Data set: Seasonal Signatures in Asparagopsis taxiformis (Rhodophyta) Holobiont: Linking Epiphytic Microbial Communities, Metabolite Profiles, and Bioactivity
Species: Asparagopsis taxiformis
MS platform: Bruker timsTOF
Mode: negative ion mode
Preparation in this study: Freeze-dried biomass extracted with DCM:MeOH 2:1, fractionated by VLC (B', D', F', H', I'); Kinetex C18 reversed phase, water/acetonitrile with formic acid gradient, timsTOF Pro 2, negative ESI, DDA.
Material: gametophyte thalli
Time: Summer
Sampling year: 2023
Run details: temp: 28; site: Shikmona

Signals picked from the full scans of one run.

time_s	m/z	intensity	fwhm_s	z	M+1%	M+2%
652	762.5791	2.9e3	72	1	68	-
654	473.3849	3.5e5	59	1	35	11
654	533.4061	2.5e5	51	1	41	13
654	509.3616	1.3e5	70	1	35	40
654	654.3023	6.5e4	9	1	28	5
654	449.2943	5.7e4	101	-	-	-
654	484.3057	4.3e4	9	1	27	-
654	239.0777	4.2e4	71	1	16	12
654	593.3735	3.2e4	46	1	43	21
654	587.3391	2.6e4	72	1	44	51
654	551.3624	2.2e4	47	1	42	19
654	642.5754	1.9e4	53	1	33	12
654	611.3291	9.5e3	57	-	-	-
654	677.4486	9.4e3	47	1	57	32
654	792.5475	9.0e3	27	-	-	-
654	655.4570	8.1e3	68	1	43	20
654	307.1956	5.4e3	74	-	-	-
654	597.3679	5.4e3	44	1	44	-
654	977.4611	5.1e3	21	1	51	57
654	221.0672	4.8e3	57	-	-	-
654	963.4451	4.3e3	17	1	45	46
654	359.0146	4.1e3	9	-	-	-
654	419.0295	3.6e3	9	-	-	-
654	357.3194	3.3e3	49	-	-	-
654	537.3950	3.0e3	72	-	-	-
656	701.5935	1.5e5	51	1	51	21
656	617.4820	1.0e5	79	-	-	-
656	165.0409	7.4e4	8	1	11	7
656	533.3519	6.3e4	47	1	41	17
656	462.3593	4.4e4	8	1	31	-
656	313.0788	3.6e4	8	1	27	-
656	239.0600	3.1e4	9	1	21	-
656	387.0973	2.7e4	6	1	36	25
656	579.3573	2.3e4	89	1	47	-
656	619.4833	2.2e4	79	1	31	-
656	365.1641	1.7e4	64	1	30	-
656	149.0095	1.2e4	6	-	-	-
656	223.0285	8.4e3	9	-	-	-
656	729.1774	6.5e3	6	-	-	-
656	719.1481	6.1e3	9	1	58	-
656	725.4393	5.8e3	9	-	-	-
656	737.4683	5.3e3	53	1	52	38
656	561.4378	4.6e3	46	1	41	-
656	501.4165	4.2e3	61	1	42	-
656	527.4468	3.7e3	38	1	41	-
656	539.3261	3.5e3	57	1	47	-
656	525.3105	3.2e3	85	1	41	-
656	731.4430	2.9e3	40	-	-	-
658	815.5881	8.0e4	20	1	51	14
658	801.5727	5.2e4	23	-	-	-
658	835.5568	4.8e4	9	1	48	16
658	821.5413	3.0e4	9	1	51	15
658	372.6726	1.6e4	8	-	-	-
658	160.8430	1.5e4	8	-	-	-
658	370.6747	1.1e4	8	-	-	-
658	811.5123	1.1e4	11	1	54	39
658	374.6704	1.0e4	8	-	-	-
658	547.4216	8.4e3	86	1	42	-
658	158.8451	7.4e3	8	-	-	-
658	328.2857	7.4e3	13	-	-	-
658	162.8410	6.4e3	9	-	-	-
658	509.2614	5.8e3	109	1	44	29
658	466.0328	5.7e3	9	-	-	-
658	452.0173	4.8e3	9	-	-	-
658	775.5367	4.0e3	9	-	-	-
658	284.2617	3.5e3	23	-	-	-
658	363.1848	2.9e3	85	-	-	-
660	915.5977	3.2e5	9	1	63	20
660	961.6028	6.0e4	7	1	61	20
660	951.5744	3.9e4	7	1	59	46
660	786.6715	2.1e4	64	1	42	18
660	682.3329	1.5e4	9	1	29	-
660	306.1995	1.5e4	72	-	-	-
660	975.6188	7.0e3	7	-	-	-
660	549.3829	5.4e3	66	-	-	-
660	761.5767	4.2e3	66	-	-	-
660	352.2859	3.7e3	9	-	-	-
660	172.8430	3.4e3	68	-	-	-
660	373.0448	3.3e3	15	-	-	-
662	519.3905	2.8e5	102	1	39	13
662	618.4842	5.0e4	79	-	-	-
662	662.3270	3.4e4	9	1	32	8
662	648.3117	2.7e4	11	1	30	6
662	668.3178	2.1e4	11	1	33	-
662	913.5823	9.4e3	7	-	-	-
662	380.7142	9.1e3	44	-	-	-
662	580.3043	3.2e3	11	-	-	-
664	311.2956	1.4e5	9	-	-	-
664	802.5760	2.6e4	23	1	29	-
664	831.6744	8.0e3	82	-	-	-
664	391.3579	6.2e3	11	-	-	-
665	791.5437	2.1e4	27	-	-	-
665	100.9336	1.8e4	73	-	-	-
665	161.1004	8.2e3	57	-	-	-
665	755.5669	6.4e3	25	1	45	-
665	158.9392	5.1e3	29	-	-	-
665	717.6096	3.5e3	66	-	-	-
667	116.9285	4.7e5	44	-	-	-
667	337.3113	1.1e5	8	1	25	-
667	117.9286	5.7e4	44	-	-	-
667	114.9341	2.4e4	46	-	-	-
667	118.9268	1.5e4	46	-	-	-
667	130.9441	9.2e3	40	-	-	-
667	793.5426	7.9e3	29	1	51	-
667	163.0766	7.4e3	7	-	-	-
667	873.5021	3.9e3	21	1	63	-
667	711.4219	3.0e3	14	-	-	-
667	507.3690	2.9e3	15	-	-	-
669	688.5809	6.7e4	82	-	-	-
669	623.4529	2.8e4	8	1	34	9
669	564.3440	7.6e3	5	-	-	-
669	663.4873	6.4e3	97	-	-	-
669	115.9206	3.6e3	69	-	-	-
669	419.1513	3.4e3	121	-	-	-
669	709.4892	3.3e3	30	-	-	-
669	759.6173	3.2e3	66	1	58	-
670	434.3086	3.4e4	8	1	29	-
670	353.3425	6.1e3	12	1	28	-
670	100.9261	3.6e3	40	-	-	-
670	691.5773	3.1e3	82	-	-	-
672	529.4625	4.1e4	26	1	37	8
672	364.3221	1.4e4	7	-	-	-
672	459.3477	9.6e3	7	-	-	-
674	475.2929	1.0e4	7	-	-	-
675	481.3321	4.3e4	7	1	31	-
675	473.2956	1.5e4	7	-	-	-
675	485.3217	8.9e3	7	-	-	-
677	460.3432	8.8e4	7	-	-	-
677	483.3475	6.1e4	16	1	33	7
677	461.3618	3.1e4	9	-	-	-
677	185.0608	1.9e4	7	-	-	-
677	519.3244	5.6e3	9	1	39	33
679	686.3084	6.0e5	10	1	29	5
679	700.3241	3.2e5	10	1	31	5
679	282.2805	1.1e5	10	1	20	-
679	676.2795	3.2e4	10	1	29	31
679	672.2733	2.4e4	10	1	32	-
679	516.2883	2.3e4	10	1	30	-
679	640.3028	1.7e4	10	1	31	-
679	476.2760	1.1e4	10	1	34	-
679	496.2821	1.0e4	10	1	27	-
679	326.2703	8.5e3	12	-	-	-
679	405.0370	6.6e3	10	-	-	-
679	680.3175	5.1e3	11	1	39	-
679	332.2967	4.5e3	10	-	-	-
679	571.2427	3.7e3	8	-	-	-
679	536.2941	3.1e3	10	-	-	-
681	556.3007	7.0e3	10	1	27	-
681	391.0211	6.0e3	10	-	-	-
681	666.3026	3.3e3	11	-	-	-
681	305.0032	3.3e3	11	-	-	-
683	298.2394	3.2e3	6	-	-	-
685	491.3740	8.8e3	7	1	32	-
686	497.3403	4.3e4	8	1	34	39
686	483.3251	2.3e4	8	1	33	34
686	505.3901	1.0e4	7	1	32	-
686	445.3690	9.9e3	7	1	31	-
686	430.1613	7.2e3	7	-	-	-
686	437.3191	5.3e3	8	1	34	-
687	674.2885	3.2e3	12	-	-	-
689	461.3637	3.6e4	8	1	34	6
689	720.2952	4.9e3	9	-	-	-
694	236.9163	1.9e4	21	-	-	-
698	238.9123	1.2e4	22	-	-	-
698	240.9083	4.2e3	20	-	-	-
698	237.9159	3.1e3	21	-	-	-
699	318.8853	5.6e3	12	1	27	69
701	118.9247	2.1e4	13	-	-	-
701	122.9696	1.8e4	11	-	-	-
701	200.8932	1.7e4	13	-	-	-
701	216.8538	3.6e3	39	-	-	-
701	174.8872	3.4e3	19	-	-	-
701	201.8930	3.3e3	11	-	-	-
702	278.8717	7.6e3	16	1	24	18
702	416.8144	3.9e3	12	1	31	72
702	436.8207	3.1e3	12	-	-	-
702	176.9495	2.9e3	23	-	-	-
703	276.8750	3.2e4	16	-	-	-
703	136.8919	2.3e4	29	-	-	-
703	135.8949	8.6e3	24	-	-	-
703	178.9452	7.0e3	14	-	-	-
703	100.9680	3.4e3	14	-	-	-
704	134.8947	6.6e4	43	-	-	-
704	198.8974	8.0e3	30	-	-	-
704	277.8750	7.8e3	17	-	-	-
704	226.8305	4.5e3	37	-	-	-
704	180.9410	4.4e3	14	-	-	-
704	132.9003	3.9e3	17	-	-	-
708	196.9022	6.0e3	68	-	-	-
708	354.8541	3.6e3	26	-	-	-
710	274.8797	4.1e3	13	-	-	-
712	246.8983	4.4e3	20	-	-	-
714	286.8911	4.7e3	21	-	-	-
716	352.8617	5.8e3	20	-	-	-
716	118.9518	3.8e3	20	-	-	-
717	392.8553	4.0e3	20	-	-	-
719	180.9264	2.9e3	24	-	-	-
723	194.9061	4.0e4	65	-	-	-
723	138.9105	3.8e3	60	-	-	-
725	195.9060	6.6e3	61	-	-	-
725	176.8954	5.2e3	38	-	-	-
725	178.9031	3.7e3	53	-	-	-
726	244.8751	6.1e3	50	-	-	-
726	350.8396	3.4e3	41	-	-	-
726	390.8317	3.2e3	39	-	-	-
729	206.9501	1.4e4	54	-	-	-
730	440.8607	1.5e4	32	-	-	-
730	718.7616	4.0e3	23	-	-	-
730	456.8040	3.1e3	35	-	-	-
731	612.7973	9.2e3	25	-	-	-
732	506.8325	1.0e4	29	-	-	-
732	347.8868	7.9e3	25	-	-	-
732	824.7255	4.7e3	24	-	-	-
732	350.8702	4.1e3	51	-	-	-
732	456.8350	3.7e3	40	-	-	-
732	375.8551	3.1e3	23	-	-	-
732	434.8546	3.0e3	58	-	-	-
732	416.8996	2.9e3	38	-	-	-
733	400.8683	3.3e4	31	-	-	-
733	228.9320	2.5e4	53	-	-	-
733	312.9146	1.2e4	42	-	-	-
733	546.8250	5.2e3	28	-	-	-
733	416.8421	4.2e3	45	-	-	-
733	310.8779	3.4e3	56	-	-	-
734	188.9395	2.9e4	54	-	-	-
734	334.8966	2.9e4	39	-	-	-
734	294.9042	2.0e4	44	-	-	-
734	100.9857	8.9e3	58	-	-	-
734	376.9069	3.6e3	45	-	-	-
734	579.8120	3.1e3	22	-	-	-
736	144.9755	1.1e4	55	-	-	-
736	367.8829	7.5e3	25	-	-	-
737	284.8677	3.5e3	45	-	-	-
740	140.9783	4.4e3	51	-	-	-
740	162.9601	4.2e3	53	-	-	-
754	272.8836	4.8e3	90	-	-	-
785	141.0170	5.3e3	119	-	-	-
792	217.0032	3.0e3	51	-	-	-
815	328.8802	4.3e3	56	-	-	-
815	394.8512	3.5e3	64	-	-	-
816	222.9152	4.6e3	55	-	-	-
817	440.8605	4.5e3	38	-	-	-
819	144.9650	4.0e3	15	-	-	-
821	299.0450	3.5e3	13	-	-	-
823	261.0599	8.7e3	11	1	15	-
823	221.0672	6.2e3	11	-	-	-
824	239.0779	3.9e4	10	1	14	7
824	301.0520	5.2e3	10	-	-	-
825	293.1763	5.6e4	6	1	19	-
825	236.1058	1.5e4	6	1	17	-
825	221.1547	9.9e3	6	-	-	-
825	220.1471	6.5e3	6	-	-	-
825	315.1578	5.8e3	6	-	-	-
830	244.8750	4.6e3	42	-	-	-
831	204.9134	4.2e3	49	-	-	-
832	244.9061	3.0e3	51	-	-	-
833	178.9031	3.8e3	38	-	-	-
835	277.1843	7.5e3	6	-	-	-
837	235.1217	1.3e4	6	-	-	-
837	221.1548	7.5e3	6	-	-	-
837	292.1924	5.3e3	5	-	-	-
838	206.1550	2.9e3	5	-	-	-
839	291.2003	4.8e3	7	-	-	-
840	311.1685	3.2e3	6	-	-	-
842	305.2153	3.2e3	7	-	-	-
853	473.2819	3.0e3	6	-	-	-
856	325.3111	3.8e3	28	-	-	-
859	199.1702	3.4e3	6	-	-	-
861	419.1512	2.9e3	16	-	-	-
862	365.1640	9.9e3	32	1	30	18
863	474.3872	4.4e3	31	1	37	-
863	718.3145	4.0e3	40	-	-	-
866	511.3596	4.1e3	26	-	-	-
867	305.1976	2.4e4	38	1	25	10
868	407.2654	2.6e4	37	1	33	-
868	473.3850	1.1e4	31	-	-	-
868	429.2470	3.1e3	44	-	-	-
868	533.3515	3.1e3	31	1	40	-
868	519.3908	3.1e3	26	1	51	-
869	389.3091	1.4e4	34	-	-	-
869	467.2863	5.7e3	36	-	-	-
869	351.3268	5.2e3	18	1	25	-
870	533.4061	5.7e3	33	-	-	-
870	677.5494	3.4e3	26	1	54	69
871	329.2883	1.9e4	37	1	25	-
871	443.2419	1.1e4	27	-	-	-
871	509.3616	8.4e3	26	1	44	-
872	409.2651	3.0e3	36	-	-	-
873	390.3118	4.1e3	31	-	-	-
874	691.2867	6.4e3	27	-	-	-
874	445.2396	5.4e3	27	-	-	-
874	444.2442	3.4e3	30	-	-	-
874	676.2688	2.9e3	25	-	-	-
877	690.2835	2.0e4	27	-	-	-
877	134.8946	6.7e3	51	-	-	-
877	239.2018	3.5e3	5	-	-	-
877	700.3238	3.5e3	35	-	-	-
878	205.1600	4.0e4	8	1	15	-
878	284.2597	6.9e3	27	-	-	-
884	227.2019	1.9e4	5	1	16	-
